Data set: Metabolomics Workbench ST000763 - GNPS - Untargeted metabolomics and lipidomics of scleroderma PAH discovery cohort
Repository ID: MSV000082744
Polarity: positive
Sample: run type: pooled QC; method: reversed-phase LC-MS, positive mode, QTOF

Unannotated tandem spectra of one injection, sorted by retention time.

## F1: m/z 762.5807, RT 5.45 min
184.0732 -- 208
704.5217 -- 999
762.5762 -- 722

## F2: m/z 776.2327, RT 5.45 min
184.0734 -- 46
207.0316 -- 18
223.0633 -- 56
266.9991 -- 58
281.0510 -- 196
297.0823 -- 61
341.0184 -- 151
355.0697 -- 375
371.1010 -- 418
389.1113 -- 26
415.0370 -- 25
429.0883 -- 216
445.1193 -- 224
503.1065 -- 152
519.1381 -- 54
617.1736 -- 16
741.1910 -- 166
776.2309 -- 999

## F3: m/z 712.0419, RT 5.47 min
528.4743 -- 675
529.4791 -- 153
652.4653 -- 999
653.4734 -- 252
712.0445 -- 160

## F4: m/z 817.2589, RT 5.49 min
59.0625 -- 102
179.1066 -- 317
184.0753 -- 149
185.0744 -- 25
219.1756 -- 541
235.1764 -- 104
318.1797 -- 80
346.1871 -- 34
470.2343 -- 225
536.3474 -- 84
551.4922 -- 42
576.2518 -- 87
576.2841 -- 22
582.3413 -- 22
582.3572 -- 109
688.4114 -- 355
711.5275 -- 72
711.5526 -- 145
730.5316 -- 49
730.5507 -- 146
734.0206 -- 73
744.4469 -- 74
758.5732 -- 25
759.5775 -- 488
765.5260 -- 50
786.0464 -- 127
786.9825 -- 76
800.5213 -- 693
800.5742 -- 26
817.2627 -- 999

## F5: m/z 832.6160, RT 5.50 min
184.0732 -- 173
647.4560 -- 46
687.4888 -- 36
774.5660 -- 999

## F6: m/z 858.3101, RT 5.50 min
59.0627 -- 49
100.1132 -- 101
262.0538 -- 23
573.3130 -- 25
593.4561 -- 52
776.5067 -- 270
798.4949 -- 30
858.3118 -- 999

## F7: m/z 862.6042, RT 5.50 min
184.0726 -- 123
585.5274 -- 41
804.5546 -- 999
845.5542 -- 35
862.6050 -- 286

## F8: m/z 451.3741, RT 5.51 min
57.0732 -- 42
71.0874 -- 69
85.1037 -- 63
137.0657 -- 55
149.0932 -- 48
151.0753 -- 155
163.0768 -- 45
165.0887 -- 60
177.0916 -- 187
179.1031 -- 49
179.1134 -- 42
191.1104 -- 94
193.1282 -- 88
195.1012 -- 37
201.1304 -- 37
205.1216 -- 75
219.1383 -- 47
223.1332 -- 59
233.1531 -- 48
247.1647 -- 41
251.1678 -- 87
261.1857 -- 42
265.1842 -- 98
279.1966 -- 53
289.2136 -- 45
293.2127 -- 63
303.2315 -- 37
321.2370 -- 75
335.2598 -- 101
352.3573 -- 312
355.3114 -- 40
373.3106 -- 132
391.3065 -- 42
391.3250 -- 250
409.3358 -- 310
451.3771 -- 999

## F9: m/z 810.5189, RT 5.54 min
184.0724 -- 92
339.2919 -- 46
576.5052 -- 94
625.5178 -- 689
752.5179 -- 64
792.5938 -- 23
810.5307 -- 999

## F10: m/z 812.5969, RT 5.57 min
184.0731 -- 143
627.5253 -- 39
754.5381 -- 999
812.5940 -- 574

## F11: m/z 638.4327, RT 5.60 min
88.0769 -- 36
88.1135 -- 152
271.2057 -- 33
279.1171 -- 40
335.1771 -- 37
453.1275 -- 48
509.1848 -- 181
551.3274 -- 32
565.2398 -- 71
565.2612 -- 61
621.3096 -- 999

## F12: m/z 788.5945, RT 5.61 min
184.0733 -- 146
730.5392 -- 999
788.5947 -- 317

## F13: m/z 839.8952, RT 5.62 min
184.0737 -- 120
780.5533 -- 94
781.5568 -- 999

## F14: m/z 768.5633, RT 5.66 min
184.0730 -- 119
627.5307 -- 6
669.4600 -- 11
709.4191 -- 37
750.5406 -- 8
766.1184 -- 6
768.5555 -- 999

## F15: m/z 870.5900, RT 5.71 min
184.0732 -- 108
476.3105 -- 5
477.3211 -- 6
503.3267 -- 13
574.4894 -- 10
616.2769 -- 9
756.5466 -- 11
757.5536 -- 7
778.5425 -- 7
780.5458 -- 5
782.5582 -- 6
783.5667 -- 23
802.5474 -- 16
810.4845 -- 28
811.4499 -- 7
812.6091 -- 20
839.5294 -- 11
870.6014 -- 999

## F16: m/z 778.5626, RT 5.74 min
146.9823 -- 84
184.0733 -- 65
573.4888 -- 153
595.4707 -- 758
719.4620 -- 999

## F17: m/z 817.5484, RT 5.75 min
120.0228 -- 15
179.1058 -- 44
184.0737 -- 83
185.0764 -- 16
186.0773 -- 10
219.1745 -- 202
235.1707 -- 15
459.2051 -- 13
470.2212 -- 11
518.2657 -- 12
519.2708 -- 24
520.2158 -- 12
526.2945 -- 19
583.5089 -- 33
632.3317 -- 31
688.3965 -- 25
718.5325 -- 40
730.5369 -- 48
744.4559 -- 48
744.4858 -- 16
756.5610 -- 15
758.5645 -- 42
759.5657 -- 308
778.5237 -- 15
800.5124 -- 22
817.5385 -- 999

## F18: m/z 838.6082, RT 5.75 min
184.0733 -- 113
780.5539 -- 999
838.6066 -- 208

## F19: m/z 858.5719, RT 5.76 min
184.0715 -- 676
185.0777 -- 153
186.0808 -- 40
544.3270 -- 51
544.3531 -- 86
580.5475 -- 118
633.4271 -- 55
673.4740 -- 222
675.5232 -- 57
713.4842 -- 33
718.4721 -- 39
756.5356 -- 81
757.5545 -- 999
758.5540 -- 431
758.5798 -- 236
758.6105 -- 61
759.5560 -- 182
759.5824 -- 465
800.5742 -- 263
800.5998 -- 42
855.5224 -- 86

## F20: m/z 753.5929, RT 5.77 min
124.9978 -- 10
184.0737 -- 304
185.0759 -- 20
542.4919 -- 49
543.4916 -- 28
598.4974 -- 12
619.4654 -- 12
620.4609 -- 24
666.4808 -- 64
666.5122 -- 12
667.4809 -- 37
703.5781 -- 146
704.5665 -- 93
704.5863 -- 49
725.5568 -- 183
725.5991 -- 11
726.5593 -- 159
727.5610 -- 15
743.4556 -- 34
743.4816 -- 13
744.4388 -- 20
744.4732 -- 10
753.5848 -- 999

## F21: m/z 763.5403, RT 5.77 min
184.0734 -- 195
185.0767 -- 51
542.4852 -- 41
622.4949 -- 68
703.5471 -- 34
704.5775 -- 170
705.5787 -- 999
725.5547 -- 99
733.5404 -- 61

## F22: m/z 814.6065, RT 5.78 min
184.0735 -- 116
756.5540 -- 999
814.6056 -- 211

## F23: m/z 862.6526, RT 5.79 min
264.2686 -- 253
502.4980 -- 131
520.5095 -- 892
538.5198 -- 144
682.5607 -- 51
844.6152 -- 999

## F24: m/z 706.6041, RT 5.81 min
184.0731 -- 999
185.0765 -- 471
186.0775 -- 389
187.0804 -- 57
688.5743 -- 60

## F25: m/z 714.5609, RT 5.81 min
184.0728 -- 443
520.5102 -- 31
542.4886 -- 245
573.4874 -- 531
666.4802 -- 451
703.5749 -- 999
704.5671 -- 33
714.5515 -- 435

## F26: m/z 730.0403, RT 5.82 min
184.0728 -- 276
280.2654 -- 17
360.9954 -- 18
369.7526 -- 9
470.2801 -- 12
470.2917 -- 19
502.5004 -- 74
520.5048 -- 85
520.5356 -- 13
638.5181 -- 12
700.4979 -- 43
700.5186 -- 10
721.0188 -- 16
721.0491 -- 16
728.1883 -- 9
730.0378 -- 999

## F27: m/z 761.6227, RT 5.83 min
184.0735 -- 283
703.5757 -- 999

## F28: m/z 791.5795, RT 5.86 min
184.0741 -- 757
185.0786 -- 91
606.5468 -- 47
607.4688 -- 41
608.4749 -- 254
650.5179 -- 89
703.5767 -- 95
704.5804 -- 559
709.5723 -- 33
725.5548 -- 45
732.4659 -- 276
756.5486 -- 69
757.5609 -- 89
758.5604 -- 82
778.5305 -- 95
780.5565 -- 180
781.5632 -- 76
782.5707 -- 999
783.5729 -- 840
784.5764 -- 81

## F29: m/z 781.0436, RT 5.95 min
125.0002 -- 34
184.0738 -- 999
781.0505 -- 102

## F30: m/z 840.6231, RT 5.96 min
184.0733 -- 124
782.5692 -- 999
840.6114 -- 298

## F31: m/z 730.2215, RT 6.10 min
184.0736 -- 999
185.0771 -- 128
712.5821 -- 60

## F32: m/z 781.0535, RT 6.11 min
124.9974 -- 30
184.0733 -- 547
185.0746 -- 17
478.3241 -- 69
478.3481 -- 34
516.5090 -- 29
534.5140 -- 21
549.4742 -- 20
550.3205 -- 51
550.3491 -- 30
597.4811 -- 17
623.5135 -- 28
645.4872 -- 78
646.4894 -- 25
652.9417 -- 22
695.4514 -- 28
695.4786 -- 33
696.4478 -- 19
696.4727 -- 76
721.4681 -- 30
732.5538 -- 303
733.5546 -- 179
754.5320 -- 250
755.5414 -- 208
769.4727 -- 70
770.4782 -- 86
781.0543 -- 999

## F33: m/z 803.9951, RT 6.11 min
184.0724 -- 999
185.0775 -- 191
620.5399 -- 32
621.4646 -- 63
745.4815 -- 58
782.5280 -- 59
782.5640 -- 400
782.5905 -- 195
783.5782 -- 842
784.5791 -- 473

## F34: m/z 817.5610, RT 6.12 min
184.0728 -- 343
185.0773 -- 37
550.3175 -- 37
645.4858 -- 150
717.5956 -- 34
718.5899 -- 49
734.5594 -- 50
758.5625 -- 32
759.5735 -- 148
769.4835 -- 144
805.5574 -- 42
806.5692 -- 999
807.5693 -- 89
808.5808 -- 76
809.5734 -- 72
810.5827 -- 53

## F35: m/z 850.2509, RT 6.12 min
207.0336 -- 17
221.0842 -- 27
223.0649 -- 32
266.9986 -- 62
281.0523 -- 72
297.0884 -- 32
341.0175 -- 124
355.0721 -- 420
371.1022 -- 265
415.0362 -- 22
429.0910 -- 151
445.1212 -- 184
503.0812 -- 20
503.1103 -- 53
519.1462 -- 35
577.1327 -- 33
593.1578 -- 16
815.2057 -- 153
850.2510 -- 999

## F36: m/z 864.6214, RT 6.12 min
184.0736 -- 105
806.5684 -- 999
864.6215 -- 190

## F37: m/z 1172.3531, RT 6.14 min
184.0731 -- 25
478.3268 -- 8
621.4868 -- 22
722.5807 -- 6
732.5500 -- 31
745.4838 -- 10
754.5307 -- 11
754.5457 -- 9
755.5370 -- 6
755.5502 -- 19
758.5645 -- 28
758.5883 -- 22
769.4755 -- 14
769.5508 -- 13
780.5493 -- 55
781.5652 -- 18
782.5633 -- 135
783.5771 -- 24
804.5098 -- 22
804.5542 -- 108
805.5696 -- 20
806.5653 -- 80
807.5781 -- 7
820.5350 -- 7
828.5463 -- 28
828.5754 -- 9
829.5594 -- 13
879.5480 -- 7
1142.8180 -- 8
1168.6368 -- 10
1172.3375 -- 999

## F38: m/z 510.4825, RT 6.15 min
224.2385 -- 43
236.2385 -- 580
254.2424 -- 34
264.2704 -- 199
462.4615 -- 43
474.4748 -- 115
492.4761 -- 999
493.5065 -- 30

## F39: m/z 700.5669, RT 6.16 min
236.2400 -- 37
264.2694 -- 370
282.2760 -- 41
502.4993 -- 174
504.5107 -- 50
520.5109 -- 476
538.5295 -- 46
585.5156 -- 36
682.5629 -- 999
700.5741 -- 593

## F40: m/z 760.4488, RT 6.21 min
125.0006 -- 65
184.0732 -- 999
185.0761 -- 526
186.0780 -- 274
758.1459 -- 91
